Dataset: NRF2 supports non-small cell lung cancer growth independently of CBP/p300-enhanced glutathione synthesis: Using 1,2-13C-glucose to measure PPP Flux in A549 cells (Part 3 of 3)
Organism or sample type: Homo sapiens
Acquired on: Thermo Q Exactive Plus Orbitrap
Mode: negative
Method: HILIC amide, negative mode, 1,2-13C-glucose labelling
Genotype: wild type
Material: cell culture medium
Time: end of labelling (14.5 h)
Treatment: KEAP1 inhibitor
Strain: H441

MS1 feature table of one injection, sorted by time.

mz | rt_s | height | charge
134.046 | 374 | 4.4e5 | -
60.031 | 374 | 1.6e5 | -
388.812 | 375 | 9.0e4 | -
364.562 | 375 | 8.1e4 | -
116.923 | 375 | 7.7e4 | -
60.001 | 376 | 1.5e5 | -
137.026 | 376 | 7.9e4 | -
154.938 | 376 | 1.0e5 | -
116.886 | 376 | 9.7e4 | -
116.923 | 376 | 8.8e4 | -
217.011 | 377 | 1.2e5 | -
328.046 | 377 | 1.1e5 | -
383.567 | 377 | 7.9e4 | -
134.046 | 378 | 3.9e5 | -
125.899 | 378 | 2.6e5 | -
155.063 | 378 | 9.9e4 | -
116.968 | 378 | 8.9e4 | -
99.924 | 380 | 1.5e5 | -
125.899 | 381 | 2.2e5 | -
142.016 | 381 | 1.5e5 | -
388.812 | 381 | 8.2e4 | -
255.196 | 381 | 7.6e4 | -
384.389 | 381 | 1.0e5 | -
116.923 | 381 | 9.2e4 | -
383.568 | 381 | 8.8e4 | -
282.795 | 381 | 7.5e4 | -
250.361 | 381 | 7.3e4 | -
116.933 | 383 | 4.1e5 | -
116.968 | 383 | 9.5e4 | -
243.368 | 383 | 7.7e4 | -
282.545 | 384 | 1.4e5 | -
116.923 | 384 | 8.7e4 | -
217.011 | 385 | 1.5e5 | -
154.938 | 385 | 1.1e5 | -
198.983 | 385 | 9.7e4 | -
172.884 | 385 | 7.4e4 | -
116.923 | 385 | 9.0e4 | -
116.933 | 386 | 3.9e5 | -
168.980 | 386 | 7.5e4 | -
125.899 | 386 | 2.0e5 | -
116.923 | 386 | 9.9e4 | -
217.011 | 387 | 1.3e5 | -
62.003 | 387 | 2.4e5 | -
243.368 | 387 | 9.8e4 | -
136.990 | 388 | 5.0e5 | -
116.933 | 388 | 4.2e5 | -
125.899 | 388 | 2.0e5 | -
116.968 | 388 | 9.2e4 | -
155.063 | 388 | 1.0e5 | -
175.060 | 388 | 8.3e4 | -
154.938 | 389 | 1.1e5 | -
282.795 | 390 | 8.7e4 | -
134.046 | 390 | 4.7e5 | -
217.011 | 391 | 1.4e5 | -
125.899 | 391 | 2.2e5 | -
76.969 | 391 | 1.5e5 | -
116.933 | 391 | 4.5e5 | -
116.923 | 392 | 1.0e5 | -
116.923 | 393 | 9.0e4 | -
125.899 | 394 | 1.8e5 | -
116.968 | 394 | 1.1e5 | -
252.924 | 394 | 8.8e4 | -
155.063 | 394 | 1.1e5 | -
258.958 | 394 | 7.5e4 | -
297.171 | 395 | 8.0e4 | -
217.011 | 395 | 1.4e5 | -
377.731 | 396 | 9.1e4 | -
116.933 | 396 | 4.0e5 | -
383.066 | 396 | 1.4e5 | -
116.886 | 396 | 1.0e5 | -
169.876 | 396 | 9.0e4 | -
172.884 | 396 | 7.5e4 | -
172.965 | 397 | 9.0e4 | -
116.933 | 397 | 3.8e5 | -
384.389 | 397 | 8.0e4 | -
76.969 | 398 | 1.4e5 | -
137.026 | 398 | 9.2e4 | -
217.011 | 398 | 1.4e5 | -
155.063 | 398 | 1.1e5 | -
173.030 | 399 | 7.4e4 | -
125.899 | 399 | 2.0e5 | -
116.923 | 399 | 1.0e5 | -
116.933 | 399 | 4.0e5 | -
511.090 | 400 | 8.7e4 | -
99.924 | 401 | 1.4e5 | -
116.968 | 401 | 1.0e5 | -
137.026 | 401 | 8.1e4 | -
217.011 | 402 | 1.2e5 | -
112.954 | 402 | 1.8e5 | -
61.971 | 403 | 2.4e5 | -
61.985 | 403 | 1.7e5 | -
116.933 | 404 | 3.8e5 | -
137.026 | 404 | 7.6e4 | -
116.923 | 405 | 1.0e5 | -
61.019 | 405 | 9.8e4 | -
125.899 | 405 | 1.9e5 | -
116.968 | 405 | 1.1e5 | -
137.026 | 405 | 9.6e4 | -
62.003 | 405 | 2.4e5 | -
155.063 | 405 | 1.0e5 | -
